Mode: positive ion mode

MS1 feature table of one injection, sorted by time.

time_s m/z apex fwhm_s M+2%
1034 703.685 1.7e1 3 -
1034 578.570 6.5e1 40 -
1034 610.628 5.4e1 21 -
1034 648.642 5.2e1 7 -
1034 593.578 3.4e1 4 -
1034 617.587 2.7e1 8 -
1034 519.467 1.9e1 5 -
1034 420.326 1.2e1 6 -
1035 623.630 3.5e1 13 -
1035 496.492 2.7e1 3 -
1035 541.545 1.9e1 4 -
1035 509.486 1.6e1 8 -
1035 516.459 1.4e1 3 -
1035 430.939 1.2e1 4 -
1035 145.986 1.0e1 3 -
1035 576.558 4.6e1 4 -
1035 443.342 4.0e1 10 -
1035 605.595 3.6e1 13 -
1035 658.621 3.4e1 6 -
1035 560.529 2.5e1 4 -
1035 575.405 2.2e1 8 -
1036 552.548 5.7e1 11 -
1036 536.523 4.7e1 23 -
1036 616.584 3.7e1 6 -
1036 265.969 3.4e1 9 -
1036 563.534 2.9e1 5 -
1036 600.555 2.6e1 5 -
1036 640.665 1.9e1 3 -
1036 705.687 1.7e1 3 -
1036 629.570 1.6e1 6 -
1036 709.682 1.1e1 2 -
1036 634.632 6.2e1 6 -
1036 576.543 4.9e1 4 -
1036 355.282 3.1e1 11 -
1036 111.022 1.7e1 13 -
1037 596.613 5.5e1 2 -
1037 619.604 3.8e1 6 -
1037 620.608 5.8e1 6 -
1037 590.556 5.1e1 6 -
1037 646.625 4.7e1 9 -
1037 540.554 3.8e1 4 -
1037 583.596 3.3e1 7 -
1037 339.345 3.2e1 9 -
1037 665.679 2.2e1 9 -
1037 523.500 1.9e1 4 -
1037 170.098 1.5e1 5 -
1038 215.131 2.7e1 19 -
1038 537.525 2.5e1 5 -
1038 129.988 2.4e1 4 -
1038 663.658 2.2e1 6 -
1038 687.669 2.1e1 7 -
1038 453.406 1.4e1 4 -
1038 634.641 5.3e1 4 -
1038 633.608 3.3e1 5 -
1038 548.507 3.3e1 5 -
1038 616.589 3.2e1 3 -
1038 553.564 3.1e1 3 -
1038 526.429 3.1e1 5 -
1038 588.545 3.1e1 4 -
1038 718.722 2.3e1 5 -
1038 229.139 2.0e1 5 -
1038 515.441 1.1e1 3 -
1039 590.570 4.9e1 9 -
1039 574.538 4.1e1 12 -
1039 579.574 3.6e1 8 -
1039 103.959 2.7e1 28 -
1039 565.558 2.5e1 4 -
1039 520.489 2.3e1 5 -
1039 668.589 2.1e1 6 -
1039 505.454 1.8e1 6 -
1039 685.622 1.6e1 5 -
1039 441.316 1.5e1 7 -
1039 744.730 1.2e1 6 -
1039 606.597 6.5e1 15 -
1039 622.630 5.9e1 8 -
1039 273.173 5.2e1 15 -
1039 546.490 2.9e1 6 -
1040 524.524 4.3e1 4 -
1040 643.595 2.5e1 11 -
1040 506.460 1.9e1 4 -
1040 419.310 1.6e1 4 -
1040 493.467 1.5e1 4 -
1040 488.393 1.2e1 5 -
1041 580.588 6.4e1 14 -
1041 595.601 4.1e1 2 -
1041 512.518 3.3e1 4 -
1041 657.626 1.7e1 13 -
1041 587.539 1.4e1 5 -
1041 676.667 4.6e1 4 -
1041 630.601 3.8e1 11 -
1041 567.567 2.8e1 9 -
1041 597.625 2.2e1 5 -
1041 496.484 2.0e1 4 -
1041 684.652 1.7e1 4 -
1041 714.698 1.7e1 2 -
1042 620.620 5.4e1 5 -
1042 538.530 5.0e1 5 -
1042 550.531 4.3e1 5 -
1042 182.988 1.3e1 3 -
1042 516.473 1.1e1 4 -
